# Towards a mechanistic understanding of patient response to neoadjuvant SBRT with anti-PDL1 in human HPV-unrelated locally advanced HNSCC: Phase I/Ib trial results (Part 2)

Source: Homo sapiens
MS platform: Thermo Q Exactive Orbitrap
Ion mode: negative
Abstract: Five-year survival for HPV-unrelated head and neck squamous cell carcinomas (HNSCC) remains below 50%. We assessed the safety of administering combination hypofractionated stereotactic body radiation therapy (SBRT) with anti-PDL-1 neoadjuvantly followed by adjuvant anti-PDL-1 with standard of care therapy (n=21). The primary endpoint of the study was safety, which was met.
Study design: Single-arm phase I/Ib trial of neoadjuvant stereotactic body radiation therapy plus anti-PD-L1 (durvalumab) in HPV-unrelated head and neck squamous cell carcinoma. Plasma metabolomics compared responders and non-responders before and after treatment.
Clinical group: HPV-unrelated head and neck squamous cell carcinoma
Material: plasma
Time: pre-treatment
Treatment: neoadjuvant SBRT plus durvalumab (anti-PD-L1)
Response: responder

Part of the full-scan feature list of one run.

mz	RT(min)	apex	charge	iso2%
360.953	0.72	6.7e5	1	8
224.978	0.72	3.1e5	-	-
210.962	0.72	2.1e5	-	-
142.974	0.73	1.7e6	-	-
262.976	0.73	1.3e6	1	2
292.966	0.73	8.4e5	1	8
330.964	0.73	5.9e5	-	-
145.097	0.73	5.1e5	1	-
346.937	0.73	4.3e5	-	-
428.940	0.73	2.9e5	1	-
97.039	0.73	2.6e5	-	-
376.927	0.73	2.5e5	-	-
412.967	0.73	2.4e5	-	-
496.928	0.73	2.0e5	-	-
248.960	0.75	1.1e6	1	-
278.950	0.75	5.8e5	-	-
414.925	0.75	1.9e5	-	-
316.948	0.76	3.7e5	1	-
332.922	0.76	2.7e5	-	-
264.934	0.77	4.2e5	-	-
112.984	0.78	1.1e7	1	1
128.958	0.78	1.2e6	-	-
180.972	0.78	8.7e5	1	-
196.946	0.78	1.9e5	-	-
220.965	0.79	1.9e5	-	-
218.949	0.80	3.1e5	1	-
84.989	0.81	5.6e5	-	-
234.923	0.81	3.1e5	-	-
99.005	0.81	3.0e5	-	-
152.977	0.81	2.6e5	-	-
180.066	0.87	6.0e5	1	-
130.086	0.89	2.4e6	1	-
94.979	0.95	2.4e5	-	-
126.904	1.05	5.9e6	-	-
134.893	1.05	7.3e5	-	-
75.007	1.05	2.7e5	-	-
91.029	1.05	2.0e5	-	-
100.998	1.14	2.6e5	-	-
129.054	1.25	8.5e5	1	-
191.107	1.29	5.5e5	1	-
85.003	1.36	2.3e5	-	-
164.071	1.36	9.6e5	1	-
178.050	1.36	2.8e5	1	-
136.890	1.47	2.2e5	-	-
380.714	1.55	4.0e5	-	-
98.023	1.55	3.5e5	1	-
115.050	1.71	4.0e5	-	-
99.019	1.71	4.0e5	-	-
113.034	1.71	3.3e5	-	-
92.024	1.71	2.4e5	-	-
74.023	1.71	1.9e5	-	-
411.130	1.73	7.8e5	1	-
68.013	1.73	4.4e5	-	-
263.104	1.73	3.2e5	-	-
86.023	1.73	2.4e5	-	-
203.082	1.73	1.3e7	1	-
172.990	1.73	1.2e7	1	4
83.024	1.73	2.2e6	1	-
170.118	1.73	1.8e6	1	-
116.927	1.73	1.4e6	-	-
103.013	1.73	1.2e6	-	-
121.028	1.73	1.1e6	1	-
271.070	1.73	6.4e5	-	-
259.010	1.73	6.3e5	2	-
246.075	1.73	5.4e5	2	-
109.039	1.73	4.9e5	1	-
82.028	1.73	3.0e5	-	-
91.029	1.73	2.8e5	-	-
124.050	1.73	2.1e5	1	-
204.066	1.73	2.0e5	-	-
224.061	1.74	1.7e7	1	1
238.077	1.74	3.1e6	2	-
212.002	1.74	3.0e6	1	5
225.069	1.74	1.9e6	2	-
179.057	1.74	1.8e6	1	-
312.823	1.74	8.3e5	1	-
266.018	1.74	6.5e5	-	-
495.223	1.74	3.4e5	1	-
225.561	1.74	3.1e5	-	-
232.059	1.74	2.7e5	-	-
174.055	1.74	2.6e5	-	-
541.266	1.74	2.0e5	-	-
143.070	1.74	1.9e5	-	-
397.150	1.74	3.7e6	1	3
311.666	1.74	4.4e5	2	-
215.128	1.74	3.6e5	-	-
262.620	1.74	3.1e5	2	-
256.155	1.74	2.7e5	-	-
175.024	1.74	2.4e5	-	-
153.018	1.74	2.1e5	-	-
188.951	1.74	2.1e5	-	-
263.628	1.75	1.7e6	2	-
304.153	1.75	4.2e5	-	-
230.997	1.75	3.8e5	-	-
385.169	1.75	3.1e5	-	-
288.620	1.75	2.8e5	-	-
279.614	1.75	2.7e5	-	-
528.263	1.75	2.5e5	1	-
178.066	1.75	2.3e5	-	-
309.101	1.75	2.0e5	-	-
187.006	1.75	2.6e7	1	4
254.623	1.75	1.4e6	2	-
168.988	1.75	7.7e5	-	-
212.979	1.75	3.3e5	-	-
270.171	1.75	2.6e5	-	-
107.048	1.75	2.2e5	-	-
185.074	1.75	2.0e5	-	-
157.086	1.76	6.2e5	1	-
203.001	1.76	5.3e5	1	-
383.153	1.76	3.9e5	1	-
280.622	1.76	2.9e5	2	-
255.631	1.77	1.2e6	2	-
174.955	1.77	1.1e6	1	-
199.006	1.77	8.6e5	-	-
188.971	1.77	5.3e5	1	-
201.022	1.77	5.3e5	-	-
232.994	1.77	4.5e5	-	-
215.002	1.77	2.9e5	-	-
202.987	1.77	2.5e5	-	-
245.049	1.78	1.5e6	1	-
231.123	1.78	6.2e5	-	-
217.017	1.78	3.2e5	-	-
206.942	1.78	2.7e5	-	-
213.022	1.78	9.5e5	-	-
171.102	1.78	7.1e5	1	-
159.102	1.78	4.5e5	1	-
221.081	1.78	4.1e5	1	-
215.038	1.78	1.9e5	-	-
413.200	1.78	1.9e5	-	-
214.144	1.80	4.3e5	1	-
381.156	1.81	9.5e5	1	-
185.118	1.81	6.3e5	1	-
299.044	1.81	4.4e5	-	-
240.077	1.81	3.7e5	1	-
286.084	1.81	3.5e5	-	-
221.118	1.81	5.1e6	1	1
367.158	1.81	2.8e6	1	-
177.128	1.81	1.9e6	1	-
133.065	1.81	1.7e6	1	-
275.054	1.81	5.6e5	1	34
461.203	1.81	5.3e5	1	-
289.106	1.81	4.2e5	1	-
215.128	1.81	2.7e5	1	-
397.205	1.81	2.5e5	-	-
239.077	1.83	5.7e6	-	-
285.083	1.83	4.2e6	-	-
369.174	1.83	1.8e6	1	3
299.099	1.83	1.2e6	1	6
183.138	1.83	4.8e5	-	-
241.074	1.83	3.8e5	-	-
287.080	1.83	2.5e5	-	-
448.307	1.83	3.1e5	1	-
115.075	1.83	2.2e5	-	-
228.160	1.84	8.7e5	1	-
507.223	1.84	2.6e5	-	-
188.071	1.84	2.4e5	-	-
173.117	1.85	6.5e5	1	-
159.117	1.86	2.3e5	-	-
540.331	1.86	4.3e5	1	5
568.362	1.87	6.3e5	1	-
144.044	1.88	1.1e6	1	-
229.144	1.88	5.7e5	1	-
241.144	1.88	3.1e5	-	-
242.176	1.89	8.0e6	1	1
207.105	1.89	8.0e5	1	3
134.893	1.89	4.8e5	-	-
449.255	1.89	3.0e5	1	-
582.378	1.89	2.4e5	-	-
277.184	1.92	4.9e5	1	4
297.153	1.93	5.5e5	1	4
187.133	1.93	2.2e5	-	-
265.148	1.94	1.8e6	1	-
619.289	1.94	2.3e5	1	-
243.160	1.95	1.4e6	1	-
291.200	1.95	3.5e5	1	-
311.169	1.95	1.2e6	1	4
267.124	1.96	4.5e5	1	-
540.331	1.97	1.5e6	1	5
554.346	1.97	9.4e5	1	5
325.184	1.98	8.0e5	1	4
165.091	1.99	4.0e5	1	-
339.200	2.00	3.9e5	1	-
293.176	2.01	4.1e5	1	-
566.346	2.02	2.5e5	1	-
143.107	2.06	1.9e5	-	-
205.123	2.12	1.6e6	1	-
159.117	2.12	2.5e5	-	-
128.011	2.13	1.9e5	-	-
157.122	2.14	6.2e5	-	-
108.019	2.20	2.2e6	-	-
124.014	2.20	1.8e6	-	-
100.998	2.20	9.8e5	-	-
80.000	2.20	6.3e5	-	-
97.003	2.20	6.2e5	-	-
107.011	2.20	5.8e5	-	-
110.035	2.20	3.8e5	-	-
109.003	2.20	3.3e5	-	-
121.014	2.20	3.2e5	-	-
68.013	2.20	2.8e5	-	-
82.016	2.20	2.7e5	-	-
82.040	2.20	2.6e5	-	-
151.025	2.20	2.4e5	-	-
171.138	2.21	2.5e5	-	-
114.008	2.22	1.9e5	-	-
183.030	2.22	1.9e5	-	-
147.030	2.23	2.8e6	1	-
122.035	2.23	1.8e6	-	-
141.019	2.23	1.5e6	1	3
170.046	2.23	1.1e6	-	-
143.035	2.23	1.1e6	1	9
134.035	2.23	1.1e6	1	2
118.003	2.23	1.1e6	1	-
145.014	2.23	1.1e6	1	-
156.030	2.23	8.2e5	1	-
132.019	2.23	7.7e5	1	7
155.035	2.23	7.6e5	1	7
174.041	2.23	7.4e5	-	-
161.046	2.23	7.3e5	1	-
142.015	2.23	6.8e5	1	-
103.016	2.23	6.3e5	-	-
102.008	2.23	6.1e5	-	-
144.019	2.23	6.0e5	-	-
182.046	2.23	5.8e5	-	-
186.041	2.23	5.2e5	-	-
146.035	2.23	5.0e5	-	-
163.025	2.23	4.9e5	-	-
173.046	2.23	4.8e5	-	-
98.011	2.23	4.5e5	-	-
172.025	2.23	4.4e5	1	20
144.043	2.23	4.3e5	-	-
146.046	2.23	4.0e5	-	-
121.027	2.23	3.7e5	-	-
138.030	2.23	3.6e5	-	-
171.030	2.23	3.6e5	-	-
188.057	2.23	3.6e5	-	-
144.030	2.23	3.5e5	-	-
136.014	2.23	3.4e5	-	-
106.003	2.23	3.3e5	-	-
197.057	2.23	3.3e5	-	-
128.011	2.23	3.1e5	-	-
158.035	2.23	3.0e5	-	-
183.041	2.23	3.0e5	-	-
169.051	2.23	2.9e5	-	-
166.015	2.23	2.9e5	-	-
184.026	2.23	2.8e5	1	12
133.998	2.23	2.7e5	-	-
157.014	2.23	2.7e5	-	-
213.052	2.23	2.7e5	-	-
200.057	2.23	2.6e5	-	-
195.042	2.23	2.6e5	-	-
123.019	2.23	2.5e5	-	-
209.057	2.23	2.5e5	-	-
169.038	2.23	2.3e5	-	-
140.024	2.23	2.3e5	-	-
158.010	2.23	2.3e5	-	-
111.019	2.23	2.2e5	-	-
175.025	2.23	2.1e5	-	-
146.022	2.23	2.1e5	-	-
162.041	2.23	2.0e5	-	-
185.057	2.23	1.9e5	-	-
131.035	2.23	3.8e6	1	3
90.008	2.23	3.7e6	-	-
92.024	2.23	2.6e6	-	-
120.019	2.23	2.4e6	1	2
93.008	2.23	1.8e6	1	-
116.024	2.23	1.6e6	1	5
65.013	2.23	1.4e6	-	-
117.019	2.23	1.4e6	1	27
157.051	2.23	1.1e6	-	-
159.030	2.23	1.1e6	1	-
104.024	2.23	8.9e5	1	-
133.014	2.23	8.4e5	1	-
66.008	2.23	8.2e5	-	-
91.029	2.23	7.2e5	-	-
69.008	2.23	6.7e5	-	-
158.046	2.23	6.4e5	-	-
94.003	2.23	5.6e5	-	-
89.013	2.23	5.5e5	-	-
135.030	2.23	5.3e5	1	-
123.030	2.23	5.0e5	-	-
130.027	2.23	4.9e5	-	-
107.024	2.23	4.8e5	-	-
184.062	2.23	4.8e5	-	-
65.997	2.23	4.8e5	-	-
95.024	2.23	4.3e5	-	-
142.040	2.23	3.3e5	-	-
119.035	2.23	3.1e5	-	-
136.050	2.23	3.0e5	-	-
132.030	2.23	2.8e5	-	-
160.025	2.23	2.8e5	-	-
150.030	2.23	2.5e5	-	-
148.025	2.23	2.2e5	-	-
148.014	2.23	2.1e5	-	-
168.030	2.26	4.9e5	-	-
167.035	2.26	2.6e5	-	-
211.073	2.26	2.1e5	-	-
180.031	2.26	2.0e5	-	-
198.041	2.27	3.3e5	-	-
148.050	2.27	2.9e5	-	-
196.062	2.27	2.9e5	-	-
118.040	2.28	8.4e5	1	-
103.016	2.28	5.9e5	-	-
149.046	2.28	4.3e5	-	-
99.019	2.29	1.3e6	1	-
98.023	2.29	3.4e5	-	-
79.029	2.29	2.1e5	-	-
165.041	2.29	2.0e5	-	-
389.309	2.37	1.4e6	1	2
199.169	2.39	5.6e5	-	-
103.016	2.46	2.5e5	-	-
277.217	2.54	1.3e6	1	-
375.293	2.64	1.1e6	1	2
885.550	2.64	2.1e5	1	18
227.201	2.67	1.6e6	1	-
303.233	2.67	4.0e5	1	-
253.217	2.71	1.5e6	1	-
279.233	2.77	1.0e7	1	2
241.217	2.86	3.0e5	-	-
103.016	3.00	3.3e5	-	-
255.232	3.09	1.8e7	1	1
585.528	3.09	2.6e5	1	-
99.019	3.09	8.7e5	-	-
511.473	3.09	4.6e5	1	-
100.998	3.09	4.3e5	-	-
301.238	3.09	2.6e5	1	-
103.016	3.10	4.3e5	-	-
281.248	3.14	1.5e7	1	2
563.504	3.14	3.2e5	1	-
611.544	3.14	2.1e5	1	-
98.011	3.15	2.7e5	-	-
147.030	3.30	2.7e6	1	2
120.019	3.30	2.3e6	1	-
122.035	3.30	1.7e6	-	-
108.019	3.30	1.7e6	-	-
116.024	3.30	1.6e6	-	-
157.051	3.30	1.4e6	-	-
124.014	3.30	1.4e6	-	-
143.035	3.30	1.3e6	-	-
170.046	3.30	1.2e6	-	-
130.040	3.30	1.2e6	-	-
159.030	3.30	1.0e6	1	-
145.014	3.30	9.8e5	-	-
156.030	3.30	8.8e5	1	-
104.024	3.30	8.6e5	-	-
118.003	3.30	8.3e5	-	-
174.041	3.30	8.0e5	-	-
133.014	3.30	8.0e5	-	-
158.046	3.30	7.6e5	-	-
120.055	3.30	7.4e5	-	-
161.046	3.30	7.1e5	-	-
142.015	3.30	6.7e5	-	-
144.019	3.30	5.9e5	-	-
89.013	3.30	5.7e5	-	-
186.041	3.30	5.6e5	1	-
173.046	3.30	5.4e5	-	-
124.050	3.30	5.0e5	-	-
144.043	3.30	4.8e5	-	-
146.035	3.30	4.8e5	-	-
135.030	3.30	4.6e5	-	-
97.003	3.30	4.5e5	-	-
163.025	3.30	4.2e5	-	-
65.997	3.30	4.1e5	-	-
146.046	3.30	4.1e5	-	-
123.030	3.30	4.1e5	-	-
197.057	3.30	4.0e5	1	19
188.057	3.30	3.9e5	-	-
107.011	3.30	3.8e5	-	-
196.062	3.30	3.8e5	-	-
110.035	3.30	3.8e5	-	-
169.051	3.30	3.5e5	-	-
144.030	3.30	3.4e5	-	-
198.041	3.30	3.3e5	1	-
209.057	3.30	3.2e5	-	-
184.026	3.30	3.0e5	-	-
121.027	3.30	3.0e5	-	-
119.024	3.30	3.0e5	-	-
195.042	3.30	3.0e5	-	-
138.030	3.30	2.9e5	-	-
119.035	3.30	2.9e5	-	-
144.055	3.30	2.8e5	-	-
121.014	3.30	2.8e5	-	-
132.038	3.30	2.8e5	-	-
160.025	3.30	2.7e5	-	-
166.015	3.30	2.7e5	-	-
136.014	3.30	2.7e5	-	-
200.057	3.30	2.6e5	-	-
157.014	3.30	2.6e5	-	-
132.030	3.30	2.6e5	-	-
211.073	3.30	2.5e5	-	-
169.038	3.30	2.4e5	-	-
106.003	3.30	2.3e5	-	-
98.023	3.30	2.2e5	-	-
185.057	3.30	2.2e5	-	-
158.010	3.30	2.2e5	-	-
185.046	3.30	2.1e5	-	-
175.061	3.30	2.1e5	-	-
180.031	3.30	2.1e5	-	-
207.042	3.30	2.1e5	-	-
123.019	3.30	2.0e5	-	-
146.022	3.30	2.0e5	-	-
